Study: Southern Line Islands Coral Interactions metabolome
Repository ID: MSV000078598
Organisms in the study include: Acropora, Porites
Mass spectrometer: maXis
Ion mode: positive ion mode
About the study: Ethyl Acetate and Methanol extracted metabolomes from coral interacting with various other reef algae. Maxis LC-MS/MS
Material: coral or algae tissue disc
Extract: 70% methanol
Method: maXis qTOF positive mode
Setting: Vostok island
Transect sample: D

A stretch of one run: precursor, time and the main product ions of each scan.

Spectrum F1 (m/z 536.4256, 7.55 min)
51.9331: 12; 97.0824: 12; 104.1143: 18; 130.1212: 100;
146.9875: 18; 155.0932: 12; 171.0814: 12; 205.0796: 14;
210.0889: 49; 211.0869: 24; 232.1407: 22; 250.9352: 12;
263.1335: 13; 313.0797: 12; 321.2463: 13; 379.1876: 13;
430.5069: 13; 447.3043: 14; 448.2624: 14; 474.3024: 23;
483.2339: 12; 504.2581: 13

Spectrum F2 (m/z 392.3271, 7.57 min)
117.0715: 23; 146.0792: 25; 148.0851: 19; 149.0267: 48;
151.0009: 22; 151.1428: 20; 161.0916: 22; 167.1421: 23;
175.0193: 25; 216.9176: 26; 253.1122: 23; 259.1260: 22;
262.1743: 100; 263.1690: 22; 276.1854: 52; 279.1317: 19;
283.1297: 23; 328.8898: 21; 331.2656: 24; 333.1883: 20;
390.2694: 22; 390.3086: 20

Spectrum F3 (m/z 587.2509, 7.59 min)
175.1115: 55; 179.1058: 57; 218.1183: 59; 234.1283: 54;
235.1283: 54; 266.1058: 57; 305.1747: 57; 371.2523: 62;
374.2986: 57; 375.2987: 58; 376.3174: 100; 377.1518: 63;
392.8546: 55; 392.9334: 58; 408.0529: 55; 410.1624: 63;
418.0075: 66; 487.1140: 57; 512.0786: 70; 527.3834: 58;
541.2220: 63; 585.2954: 66

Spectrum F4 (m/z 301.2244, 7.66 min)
105.0711: 100; 119.0872: 51; 121.0937: 38; 124.0089: 44;
133.0699: 39; 133.0975: 42; 143.0829: 39; 147.1227: 37;
161.0967: 39; 161.1328: 66; 167.0675: 44; 187.1180: 40;
191.1444: 45; 197.1177: 43; 206.0699: 52; 207.1341: 38;
212.1571: 38; 228.1310: 39; 230.1043: 41; 233.0332: 40;
259.9181: 48; 270.1242: 38

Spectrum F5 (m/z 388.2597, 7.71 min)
111.0436: 23; 123.0620: 31; 139.1134: 24; 148.1086: 45;
149.0997: 32; 176.1039: 100; 177.1134: 34; 194.1180: 25;
212.1338: 25; 216.1015: 24; 230.1375: 30; 247.1002: 24;
249.8926: 27; 255.0825: 26; 276.1151: 38; 293.1979: 25;
302.1639: 26; 328.2444: 30; 331.0446: 26; 341.1808: 84;
342.1659: 30; 374.3121: 29

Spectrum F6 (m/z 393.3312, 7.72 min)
107.0408: 39; 108.0398: 41; 139.0547: 41; 149.0215: 43;
150.0866: 61; 166.0579: 41; 192.1087: 39; 205.0824: 40;
230.1495: 52; 251.1780: 45; 255.0761: 42; 262.1763: 85;
263.1797: 71; 276.1910: 100; 277.1869: 43; 291.2177: 41;
331.2510: 52; 349.1647: 50; 375.2137: 45; 375.3256: 42;
389.2844: 53; 391.1992: 55

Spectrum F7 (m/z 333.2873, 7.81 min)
109.1023: 8; 119.0832: 8; 126.9701: 7; 149.0924: 7;
158.8541: 8; 180.0104: 8; 182.1037: 8; 186.0120: 9;
203.0528: 7; 204.0211: 10; 205.0915: 9; 222.0519: 7;
224.1274: 100; 247.1541: 9; 250.2018: 8; 253.1826: 8;
271.1563: 7; 285.1737: 8; 293.1373: 7; 302.1959: 7;
316.1024: 7; 331.2157: 7

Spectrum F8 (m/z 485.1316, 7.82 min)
110.9978: 64; 123.0778: 65; 131.0665: 67; 165.1670: 93;
166.1225: 100; 173.0773: 89; 215.0900: 82; 219.2078: 84;
229.1156: 84; 259.2805: 67; 262.1568: 71; 302.1475: 65;
317.9061: 65; 365.1473: 67; 372.2673: 65; 373.1230: 78;
386.4240: 71; 402.1929: 73; 429.3362: 73; 460.3113: 73;
470.2847: 65; 471.2607: 67

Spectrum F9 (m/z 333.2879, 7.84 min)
94.0801: 14; 112.8802: 14; 114.0314: 19; 119.0808: 13;
133.1021: 15; 134.9108: 14; 138.1270: 13; 145.0981: 15;
157.0976: 21; 184.0029: 13; 195.0844: 18; 198.9973: 14;
201.0099: 13; 209.0780: 13; 209.1040: 13; 210.0577: 17;
223.1829: 17; 224.1281: 100; 224.9526: 15; 228.0229: 16;
231.1624: 13; 321.0789: 17

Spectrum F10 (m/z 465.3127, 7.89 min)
122.1057: 38; 123.0886: 39; 140.9939: 100; 187.1534: 40;
197.0195: 40; 198.0269: 38; 203.1772: 39; 232.1135: 39;
233.0970: 46; 233.1882: 48; 235.1313: 45; 239.1741: 41;
243.1769: 38; 286.1487: 38; 291.1465: 43; 312.3265: 38;
314.1971: 39; 316.2220: 38; 367.1765: 79; 368.1896: 40;
437.1940: 38; 463.2851: 96

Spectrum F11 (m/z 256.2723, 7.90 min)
97.0685: 76; 97.0991: 87; 101.9504: 78; 103.0951: 91;
107.0880: 100; 109.0994: 89; 111.0812: 89; 113.0576: 74;
130.1220: 78; 142.1556: 81; 156.0910: 70; 157.0947: 78;
158.1515: 72; 159.0165: 80; 177.0921: 69; 178.9616: 74;
183.0290: 85; 183.1125: 70; 185.1137: 76; 198.1273: 80;
234.9355: 76; 234.9630: 87

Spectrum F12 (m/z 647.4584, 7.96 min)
123.0773: 5; 132.1277: 6; 160.0800: 5; 211.0970: 5;
212.0408: 5; 227.0377: 5; 288.1820: 5; 305.1498: 5;
326.6552: 6; 327.2161: 12; 328.2194: 9; 330.2552: 5;
343.1931: 100; 343.3939: 5; 344.1938: 18; 345.1972: 8;
346.1953: 6; 361.2031: 26; 362.1058: 5; 364.2108: 5;
392.1717: 7; 563.5996: 5

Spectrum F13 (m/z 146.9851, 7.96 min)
103.9579: 30; 117.0541: 21; 120.9930: 38; 121.0784: 28;
131.9607: 32; 133.0758: 100; 141.0425: 34

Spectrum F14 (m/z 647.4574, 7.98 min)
139.9172: 6; 157.1023: 6; 171.1176: 6; 174.0671: 6;
236.9963: 6; 249.1628: 6; 287.1759: 8; 309.3572: 6;
327.2176: 11; 342.7708: 7; 343.1934: 100; 344.1977: 20;
360.2447: 7; 361.1977: 7; 362.2082: 14; 367.2117: 7;
379.1948: 7; 421.2318: 7; 449.1429: 7; 493.3355: 6;
508.3282: 6; 647.4529: 6

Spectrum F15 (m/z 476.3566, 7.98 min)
123.0751: 31; 125.0170: 34; 193.1206: 30; 235.1269: 35;
265.2100: 30; 271.1027: 41; 275.2411: 34; 293.1736: 34;
306.2547: 31; 343.1925: 100; 349.2117: 55; 361.2402: 44;
363.2656: 34; 369.2229: 31; 383.1234: 39; 387.1622: 33;
388.9226: 29; 399.7361: 39; 432.2176: 31; 456.3593: 30;
473.3739: 31; 474.3539: 40

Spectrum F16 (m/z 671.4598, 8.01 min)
95.0845: 10; 119.0871: 11; 161.1344: 9; 305.2521: 11;
327.2140: 10; 343.1979: 18; 344.1911: 14; 347.1886: 9;
349.2086: 21; 350.2168: 9; 361.2076: 19; 367.1914: 100;
368.1971: 43; 373.2650: 9; 379.3461: 12; 422.2579: 17;
445.3883: 9; 489.3078: 9; 495.4290: 10; 543.2697: 9;
653.4529: 9; 669.4120: 10

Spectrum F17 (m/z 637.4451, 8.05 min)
109.0767: 62; 149.1284: 64; 164.0837: 65; 175.1509: 72;
229.1240: 77; 288.2532: 65; 289.1697: 61; 293.1252: 68;
298.1913: 74; 309.2036: 71; 319.2206: 62; 333.1628: 65;
335.2104: 64; 349.2119: 100; 403.3021: 75; 421.2445: 61;
463.2226: 67; 465.3798: 61; 521.2213: 61; 553.2761: 72;
588.4532: 68; 607.7234: 68

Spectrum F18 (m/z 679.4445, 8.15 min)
137.0970: 71; 221.1118: 53; 224.0873: 53; 226.9478: 62;
308.1718: 57; 325.1893: 59; 326.2130: 61; 330.8777: 53;
337.1196: 53; 338.2205: 54; 350.2214: 100; 364.2983: 66;
375.2212: 51; 376.3148: 79; 393.1460: 53; 394.2122: 55;
466.2558: 55; 487.2363: 59; 570.4007: 57; 600.4536: 54;
617.4176: 51; 677.4398: 67

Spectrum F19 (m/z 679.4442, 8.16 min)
123.0379: 45; 150.1073: 47; 223.0998: 48; 297.1342: 47;
311.1216: 54; 347.1895: 60; 353.1786: 54; 376.2328: 46;
376.3178: 100; 377.1986: 46; 387.2260: 54; 390.2320: 47;
404.3108: 46; 419.2990: 48; 422.2444: 51; 438.1897: 54;
530.2675: 47; 534.7594: 58; 574.8315: 47; 636.4058: 48;
663.4393: 53; 677.4243: 48

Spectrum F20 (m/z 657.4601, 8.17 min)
125.1075: 25; 129.1027: 21; 267.1196: 100; 268.1262: 22;
277.1803: 25; 280.1573: 21; 281.1343: 25; 289.9221: 23;
323.1826: 68; 363.2970: 23; 371.2486: 22; 374.9098: 23;
376.3080: 24; 379.2457: 22; 386.2084: 25; 403.3153: 36;
415.1727: 27; 433.2913: 21; 462.7951: 24; 471.2341: 49;
600.9283: 21; 602.4564: 23

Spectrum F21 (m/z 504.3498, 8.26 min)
148.0872: 61; 171.0811: 64; 174.1169: 74; 179.0655: 71;
199.0782: 72; 206.1110: 77; 218.9918: 65; 285.2666: 78;
320.0019: 62; 335.1379: 86; 365.0012: 67; 390.1796: 64;
405.0542: 61; 417.2176: 61; 420.1825: 70; 443.3289: 65;
445.3035: 64; 461.1979: 64; 469.2645: 67; 475.2811: 61;
487.2804: 100; 502.3150: 87

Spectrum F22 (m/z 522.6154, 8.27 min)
97.0627: 89; 107.9672: 98; 121.0673: 77; 121.1002: 100;
175.1427: 81; 184.0740: 85; 187.1285: 81; 191.9870: 75;
201.1082: 85; 206.1266: 81; 222.1636: 98; 285.2531: 75;
289.1350: 89; 311.1346: 77; 340.7249: 96; 342.9365: 77;
358.9914: 83; 480.2668: 77; 481.3928: 92; 501.3205: 91;
519.2352: 94; 520.3381: 98

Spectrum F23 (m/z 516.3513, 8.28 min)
97.0608: 79; 133.0628: 59; 151.0350: 66; 161.0914: 59;
162.9764: 71; 163.0018: 62; 181.0775: 68; 213.0739: 97;
250.1976: 60; 251.2030: 66; 266.1375: 63; 268.9736: 75;
279.1913: 62; 345.1787: 62; 401.1702: 60; 438.8805: 63;
456.3058: 100; 457.2535: 63; 457.3018: 60; 459.3023: 78;
467.3180: 73; 471.3755: 66

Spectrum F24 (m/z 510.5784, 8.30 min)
59.9181: 34; 124.1219: 37; 126.9631: 34; 135.0772: 34;
164.0736: 39; 184.0756: 62; 213.0712: 34; 240.2742: 34;
248.1272: 34; 254.2825: 31; 258.2768: 38; 262.1304: 38;
282.3161: 50; 296.1739: 43; 310.3492: 31; 380.4289: 39;
396.2267: 34; 450.2283: 33; 492.5462: 66; 493.5441: 38;
508.3021: 41; 508.5398: 100

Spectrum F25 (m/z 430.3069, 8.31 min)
107.0817: 49; 125.0239: 57; 139.1158: 46; 158.9666: 100;
167.0649: 51; 194.1195: 47; 220.1276: 52; 235.1282: 48;
241.1234: 39; 271.0736: 43; 291.1634: 40; 319.1984: 60;
320.1770: 42; 328.2224: 49; 329.2653: 51; 339.3052: 47;
363.2092: 40; 363.2396: 49; 365.2605: 43; 373.2959: 41;
377.3450: 43; 427.3534: 40

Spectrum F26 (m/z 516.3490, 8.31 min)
79.0358: 98; 139.0759: 98; 139.1463: 71; 162.9715: 91;
177.1507: 82; 190.0947: 91; 194.9746: 73; 195.0650: 82;
200.0768: 89; 221.1121: 79; 250.1192: 89; 251.1307: 95;
261.1452: 88; 264.9641: 96; 288.9127: 73; 293.1025: 86;
373.2809: 89; 387.2255: 80; 455.7565: 80; 477.3409: 79;
483.3039: 95; 514.4255: 100

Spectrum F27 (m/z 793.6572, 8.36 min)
96.0068: 29; 108.0564: 24; 111.1339: 32; 137.1322: 25;
150.0876: 25; 184.0701: 75; 206.1536: 24; 221.1729: 97;
235.1312: 23; 236.1614: 26; 250.1770: 100; 256.7286: 24;
266.1719: 100; 295.1643: 22; 301.0544: 22; 362.2969: 37;
362.3790: 24; 363.3049: 37; 406.2898: 34; 407.2899: 27;
408.3053: 40; 451.3223: 22

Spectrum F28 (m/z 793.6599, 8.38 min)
184.0735: 22; 186.1227: 22; 205.1422: 21; 221.1735: 100;
222.1825: 70; 250.1748: 88; 256.0943: 22; 263.1754: 24;
266.1699: 64; 335.2368: 25; 362.3024: 34; 389.2961: 21;
400.2939: 22; 403.3137: 21; 405.9766: 21; 406.2939: 33;
407.2368: 29; 408.3163: 21; 409.1986: 40; 433.3485: 22;
441.1228: 24; 454.1601: 24

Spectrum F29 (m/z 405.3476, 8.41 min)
94.0237: 65; 109.1016: 30; 119.0850: 28; 122.0551: 29;
135.9205: 32; 136.0700: 36; 150.0878: 32; 164.0226: 32;
164.1040: 30; 178.1183: 57; 192.0839: 36; 192.1327: 60;
233.1121: 34; 236.1534: 32; 236.1976: 33; 250.1754: 100;
263.1335: 29; 266.1710: 62; 275.1985: 36; 278.2048: 29;
403.2706: 45; 403.3169: 41

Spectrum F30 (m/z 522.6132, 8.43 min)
111.0038: 75; 151.1061: 75; 175.1404: 89; 206.1526: 84;
209.0030: 82; 219.0009: 77; 237.1774: 79; 240.9132: 75;
250.1744: 100; 251.1275: 75; 253.1016: 82; 266.1722: 80;
270.3272: 100; 285.1359: 82; 291.2211: 93; 335.1457: 82;
377.2289: 88; 385.1406: 75; 427.1064: 91; 446.2250: 75;
453.3672: 88; 503.4046: 95

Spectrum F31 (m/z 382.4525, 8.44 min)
109.1065: 64; 119.0350: 55; 121.0631: 73; 123.1180: 78;
127.0752: 75; 132.9505: 84; 143.0019: 58; 151.1442: 73;
183.1451: 56; 187.1233: 74; 189.1572: 59; 193.0920: 81;
214.9288: 62; 237.0977: 67; 237.1437: 56; 291.1565: 56;
295.1850: 74; 300.1157: 66; 313.1253: 62; 313.2010: 100;
331.2143: 86; 333.2213: 56

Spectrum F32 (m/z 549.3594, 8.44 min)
135.1142: 48; 143.0876: 54; 168.1135: 52; 193.1003: 61;
225.0746: 53; 249.1129: 49; 254.1233: 65; 277.1831: 52;
297.1440: 55; 308.2384: 60; 313.2451: 49; 321.1784: 60;
325.1338: 59; 332.2624: 60; 356.2631: 49; 391.1716: 49;
453.2274: 52; 461.3611: 49; 489.3106: 54; 529.3695: 49;
547.3533: 100; 547.4005: 76

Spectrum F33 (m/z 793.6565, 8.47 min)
151.0939: 6; 184.0721: 13; 206.1476: 10; 220.1654: 19;
221.1736: 100; 222.1105: 6; 222.1784: 17; 223.1776: 6;
236.1612: 26; 237.1651: 11; 248.1602: 5; 249.1678: 11;
250.1762: 72; 251.1802: 11; 266.1710: 31; 267.1788: 10;
268.1774: 6; 362.3008: 11; 405.1960: 6; 406.2990: 10;
408.3040: 15; 409.3091: 6

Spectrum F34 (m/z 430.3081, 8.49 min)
121.1070: 28; 123.1128: 34; 152.0716: 25; 156.9952: 28;
157.1174: 28; 167.1523: 28; 174.1093: 30; 184.0756: 27;
193.0865: 25; 204.0632: 26; 213.1293: 25; 219.1011: 34;
233.0634: 39; 313.1782: 26; 318.1693: 100; 319.1755: 46;
335.3097: 36; 357.1804: 29; 371.2207: 54; 387.1745: 27;
389.1940: 28; 407.1967: 27

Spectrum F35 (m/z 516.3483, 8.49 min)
174.1027: 18; 176.1163: 16; 202.1215: 40; 215.1214: 16;
220.1286: 28; 222.9537: 18; 235.1250: 21; 248.1251: 100;
249.1337: 30; 266.1377: 74; 267.1383: 40; 344.1820: 77;
361.2960: 16; 371.2227: 24; 376.3402: 17; 403.2661: 16;
404.2061: 99; 427.2257: 23; 456.3085: 90; 456.4023: 28;
459.3056: 19; 485.3712: 17

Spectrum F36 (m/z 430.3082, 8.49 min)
91.0507: 83; 111.0814: 57; 123.1106: 52; 131.0866: 68;
135.0817: 57; 135.1257: 61; 137.1274: 59; 141.0569: 55;
175.8707: 61; 187.1533: 59; 189.0915: 57; 202.1202: 53;
235.1250: 53; 261.1548: 60; 263.0818: 52; 279.2248: 55;
294.1904: 67; 318.1658: 100; 343.1582: 53; 343.2246: 59;
371.2262: 56; 420.1790: 56

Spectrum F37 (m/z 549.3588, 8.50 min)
124.0443: 34; 125.0572: 34; 155.1031: 37; 161.0511: 34;
193.1750: 33; 208.1320: 34; 210.1325: 36; 227.0948: 32;
243.0278: 39; 284.2997: 34; 296.1857: 40; 371.2262: 37;
377.1904: 100; 408.2617: 33; 477.3190: 41; 478.2761: 50;
489.3110: 59; 546.3177: 40; 546.3780: 47; 547.2902: 41;
547.3568: 88; 547.4380: 43

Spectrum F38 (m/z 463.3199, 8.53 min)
119.0829: 72; 123.1173: 51; 129.0438: 51; 177.1628: 49;
191.1059: 76; 195.0608: 52; 205.0368: 59; 211.1436: 52;
215.0719: 49; 264.1969: 49; 278.1385: 62; 296.1568: 57;
306.2137: 49; 309.1653: 49; 331.2077: 55; 335.2260: 56;
345.2780: 49; 359.2600: 49; 391.3135: 60; 445.3513: 51;
461.3216: 100; 461.3574: 88

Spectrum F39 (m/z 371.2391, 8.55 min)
110.9744: 68; 128.9854: 71; 133.1021: 69; 149.0921: 76;
163.1150: 90; 167.0393: 81; 184.1055: 68; 189.7903: 69;
191.1776: 66; 203.1036: 73; 212.0732: 64; 221.0827: 71;
231.1019: 75; 239.0987: 100; 251.0994: 66; 263.1951: 81;
277.0509: 64; 278.1187: 88; 289.1701: 76; 303.1442: 69;
311.1881: 78; 339.1699: 90

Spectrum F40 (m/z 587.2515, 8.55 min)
96.9042: 56; 121.0699: 44; 137.0937: 45; 144.0919: 51;
147.1204: 63; 180.0368: 44; 204.1743: 49; 249.1666: 44;
265.1620: 48; 267.1493: 52; 267.2599: 44; 319.2293: 51;
333.2056: 57; 422.2629: 54; 459.2308: 44; 473.3382: 47;
499.4038: 46; 504.5312: 52; 513.2236: 45; 538.9882: 49;
543.2372: 100; 584.8818: 52

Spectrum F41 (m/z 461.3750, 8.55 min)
123.0842: 31; 128.0510: 32; 135.1120: 34; 156.0318: 30;
179.0980: 30; 190.0976: 34; 191.0978: 33; 196.0936: 34;
217.1554: 32; 270.1506: 30; 334.2140: 28; 363.1906: 39;
375.2411: 34; 399.2934: 28; 415.3607: 33; 419.2947: 28;
445.3557: 30; 459.2000: 51; 459.3155: 49; 459.3321: 31;
459.3563: 100; 459.3889: 40

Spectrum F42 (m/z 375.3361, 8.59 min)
128.0461: 51; 129.0412: 58; 142.9993: 46; 151.0031: 52;
193.0834: 55; 210.1350: 52; 245.1107: 38; 249.1156: 40;
263.1265: 45; 263.8890: 36; 269.1431: 34; 287.1893: 45;
305.1843: 53; 310.1698: 67; 313.2128: 45; 316.2000: 34;
317.1704: 43; 317.2059: 100; 319.1657: 36; 332.1856: 47;
344.1354: 45; 373.3070: 43

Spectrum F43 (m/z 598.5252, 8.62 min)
97.1020: 36; 181.1585: 40; 185.1275: 36; 187.1505: 35;
197.0952: 33; 249.1442: 33; 257.2454: 52; 283.1866: 100;
286.3012: 33; 291.1157: 35; 310.3105: 33; 315.2243: 37;
319.1591: 37; 370.1877: 41; 371.2185: 38; 401.3259: 40;
439.3312: 36; 500.3990: 33; 535.4075: 35; 579.3392: 36;
595.3098: 43; 596.3884: 50

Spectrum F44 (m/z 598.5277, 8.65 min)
107.0841: 55; 163.1444: 67; 224.1354: 56; 226.9512: 48;
237.1347: 48; 249.1068: 52; 259.1582: 48; 283.1875: 100;
284.1952: 52; 293.0959: 52; 307.1790: 56; 315.2141: 54;
329.1788: 61; 347.1966: 59; 353.2194: 51; 361.2812: 55;
380.0410: 55; 388.9470: 85; 431.3077: 57; 445.3303: 61;
473.3273: 69; 527.8544: 63

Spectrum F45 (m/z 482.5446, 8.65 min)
46.9047: 53; 107.0903: 84; 114.0292: 54; 127.1426: 51;
137.1322: 59; 144.0751: 71; 169.0802: 54; 171.1258: 58;
177.1640: 58; 197.1150: 54; 201.1256: 54; 242.2777: 79;
254.2887: 96; 259.2832: 55; 270.2257: 69; 295.1952: 72;
362.2201: 65; 389.1983: 65; 392.2119: 67; 463.2616: 55;
479.2912: 100; 480.5154: 74

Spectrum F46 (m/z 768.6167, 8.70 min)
133.0883: 10; 174.2172: 9; 184.0713: 100; 185.0705: 12;
186.0741: 8; 207.1171: 9; 226.9415: 9; 261.2323: 11;
265.1523: 9; 288.9400: 9; 333.2613: 9; 357.6671: 10;
363.1944: 11; 401.3026: 9; 409.2924: 11; 416.3410: 11;
457.3007: 9; 537.3398: 9; 551.2982: 9; 635.3163: 11;
704.6685: 9; 709.4794: 10

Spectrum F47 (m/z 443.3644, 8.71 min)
111.0810: 97; 122.0304: 74; 123.1146: 79; 138.1123: 88;
158.0889: 67; 163.1056: 64; 166.0932: 79; 171.0287: 66;
211.0898: 86; 215.1061: 71; 227.0881: 86; 235.1273: 100;
245.0729: 97; 302.2562: 66; 304.1069: 84; 345.1805: 64;
375.2432: 67; 377.2082: 64; 389.2555: 76; 401.3405: 72;
408.1035: 66; 441.1840: 64

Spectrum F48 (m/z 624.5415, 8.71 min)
149.1310: 69; 151.1472: 68; 172.1028: 56; 216.9139: 88;
226.9530: 68; 236.1569: 63; 280.0859: 73; 283.1882: 58;
292.1514: 57; 305.2707: 68; 315.2042: 67; 319.2335: 58;
327.1294: 63; 332.2922: 100; 333.2815: 63; 354.2585: 58;
421.2962: 62; 474.1180: 70; 485.3257: 57; 542.3084: 78;
545.2557: 64; 555.4064: 56

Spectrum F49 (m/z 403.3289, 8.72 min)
105.0645: 49; 109.0992: 47; 149.0574: 47; 151.1398: 54;
153.0200: 53; 165.0534: 47; 189.0526: 48; 193.0885: 53;
194.0910: 49; 225.1188: 54; 265.1802: 48; 277.1324: 49;
279.2039: 56; 295.1494: 57; 296.1214: 64; 333.1834: 49;
345.2101: 53; 362.1957: 52; 369.2220: 53; 401.1053: 52;
401.2349: 57; 401.2688: 100

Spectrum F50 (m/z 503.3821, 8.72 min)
109.0680: 22; 109.0929: 24; 177.1314: 34; 184.0884: 24;
247.2025: 25; 253.0194: 22; 256.8935: 23; 277.1888: 23;
332.2104: 22; 333.2742: 22; 360.2438: 23; 361.2683: 23;
365.1830: 23; 389.3340: 24; 391.2466: 28; 408.1356: 24;
445.2984: 34; 445.3723: 25; 485.3433: 28; 500.3741: 39;
500.4731: 32; 501.3836: 100

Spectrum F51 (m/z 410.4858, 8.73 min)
105.0037: 53; 109.0995: 44; 123.0841: 47; 137.0599: 51;
147.0768: 59; 149.1357: 44; 150.0656: 45; 158.1470: 49;
161.0082: 45; 175.1456: 48; 193.0837: 100; 203.1770: 45;
204.2025: 64; 214.2480: 49; 217.0466: 66; 227.1729: 48;
289.2171: 52; 301.1441: 44; 309.2351: 55; 321.2034: 51;
368.2716: 48; 394.1572: 43

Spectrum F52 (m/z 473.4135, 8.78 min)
101.0623: 60; 131.0844: 62; 135.1119: 55; 153.0600: 60;
193.1225: 58; 204.0803: 56; 217.0408: 77; 221.0766: 62;
223.0876: 60; 263.1270: 69; 278.1649: 59; 305.0934: 66;
319.1065: 71; 375.2678: 56; 387.2686: 56; 403.2223: 67;
415.4071: 62; 417.2834: 63; 419.3432: 70; 423.1791: 64;
429.3390: 56; 471.3736: 100

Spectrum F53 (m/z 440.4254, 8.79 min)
91.0545: 60; 96.0868: 72; 109.0985: 68; 121.1004: 89;
124.0466: 68; 126.0832: 100; 133.0951: 68; 149.0993: 74;
149.1321: 94; 152.1404: 68; 163.0706: 58; 167.0649: 58;
194.0862: 60; 203.0722: 62; 215.2120: 66; 225.1137: 65;
237.1713: 62; 239.1464: 68; 271.1457: 60; 291.0106: 69;
317.1250: 78; 437.2397: 63

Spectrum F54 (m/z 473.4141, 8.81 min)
116.0506: 75; 122.1011: 64; 123.1171: 63; 128.1453: 69;
137.1017: 76; 138.1010: 70; 158.9739: 64; 172.1138: 100;
179.0736: 66; 252.0680: 66; 262.1558: 87; 319.1197: 87;
361.2603: 72; 369.1350: 61; 377.1938: 63; 385.3043: 63;
403.2898: 64; 404.3438: 75; 420.3256: 69; 439.3100: 76;
471.2588: 64; 471.4317: 63

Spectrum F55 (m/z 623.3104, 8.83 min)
153.1017: 41; 158.9639: 31; 167.1780: 29; 253.1089: 29;
256.1292: 28; 283.1932: 27; 283.2602: 32; 288.9276: 34;
291.1555: 29; 306.0895: 27; 311.1665: 29; 319.1448: 28;
342.1523: 28; 402.7626: 27; 411.4771: 35; 545.2512: 42;
573.2422: 36; 605.2769: 36; 606.2715: 66; 606.2781: 31;
620.3973: 31; 621.4016: 100

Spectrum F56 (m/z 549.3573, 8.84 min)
111.1212: 35; 152.1157: 29; 161.0536: 34; 161.1218: 32;
177.0870: 46; 185.0835: 37; 225.0803: 59; 226.0838: 31;
375.3253: 31; 377.1514: 31; 419.2980: 30; 423.1174: 33;
433.2945: 31; 437.2155: 88; 447.3860: 31; 489.3172: 100;
514.2964: 29; 517.4383: 34; 520.2038: 32; 546.4227: 30;
547.0435: 29; 547.3977: 40

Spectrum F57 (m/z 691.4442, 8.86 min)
197.0700: 12; 232.2103: 15; 281.2405: 16; 307.1490: 12;
321.1462: 11; 338.1693: 13; 349.0493: 13; 349.2761: 12;
352.8936: 12; 358.3069: 100; 359.3164: 23; 361.2808: 12;
390.3216: 13; 391.3250: 15; 403.1661: 13; 507.3284: 11;
522.2531: 11; 544.3839: 13; 549.3409: 11; 627.3437: 12;
657.5656: 12; 689.3395: 14

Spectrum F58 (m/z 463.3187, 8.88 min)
97.1002: 77; 129.0507: 73; 149.1845: 79; 157.1051: 69;
179.0660: 76; 187.1086: 79; 225.0781: 79; 240.2004: 68;
253.0175: 73; 253.1030: 73; 266.2197: 68; 291.1535: 76;
342.2265: 71; 347.1782: 68; 351.1638: 71; 352.1692: 82;
363.2475: 68; 387.1139: 74; 447.2057: 69; 461.2758: 100;
461.3282: 85; 461.3542: 85

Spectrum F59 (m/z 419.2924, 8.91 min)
99.0458: 62; 99.0716: 100; 117.0395: 55; 123.0492: 54;
133.0220: 54; 137.1010: 87; 149.0973: 68; 163.1550: 55;
165.0878: 52; 181.0883: 70; 195.1364: 61; 217.0942: 64;
251.1630: 59; 251.1882: 62; 282.9196: 88; 291.2560: 72;
305.2867: 55; 314.2191: 55; 335.1869: 54; 357.2116: 64;
417.2582: 65; 417.3296: 54

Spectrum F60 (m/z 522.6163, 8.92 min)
95.0847: 73; 111.1171: 83; 132.9896: 64; 177.0898: 67;
192.1045: 76; 193.1143: 70; 235.1954: 64; 258.2842: 65;
265.0938: 70; 275.1921: 64; 301.1789: 64; 309.1479: 70;
336.2984: 68; 407.2573: 65; 421.4533: 65; 434.1614: 65;
469.3173: 65; 478.2548: 65; 479.3567: 71; 481.2411: 100;
509.3215: 70; 520.8174: 67

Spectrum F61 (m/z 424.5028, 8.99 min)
109.1041: 36; 123.0409: 76; 123.0801: 32; 131.0871: 36;
132.9968: 36; 151.1189: 50; 151.1489: 39; 165.0520: 33;
175.1173: 38; 186.1750: 35; 193.2006: 46; 205.1201: 34;
228.2700: 100; 237.1169: 41; 251.1220: 31; 295.1139: 38;
311.0484: 34; 313.2110: 34; 314.3215: 33; 399.2567: 34;
422.1575: 34; 422.2007: 45

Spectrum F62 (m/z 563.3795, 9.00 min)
121.1008: 17; 158.9646: 17; 179.0683: 25; 220.9363: 25;
226.9543: 100; 239.1163: 23; 257.0996: 16; 279.1493: 18;
305.2590: 17; 316.3149: 16; 369.3164: 16; 447.3553: 20;
485.4168: 16; 501.3934: 24; 519.8200: 16; 520.6144: 20;
547.3716: 16; 560.3826: 35; 561.3431: 20; 561.4105: 20;
561.8552: 17; 563.3712: 68

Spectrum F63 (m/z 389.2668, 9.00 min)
149.1386: 67; 151.0797: 69; 167.0911: 78; 214.1279: 89;
221.1069: 54; 236.1280: 54; 240.1146: 63; 242.0120: 61;
245.0528: 69; 267.1206: 59; 268.0485: 100; 277.1344: 72;
277.1808: 69; 293.1239: 57; 299.2140: 65; 317.1260: 78;
329.1652: 80; 331.1468: 61; 334.1747: 78; 348.2256: 57;
373.3551: 78; 387.2405: 67
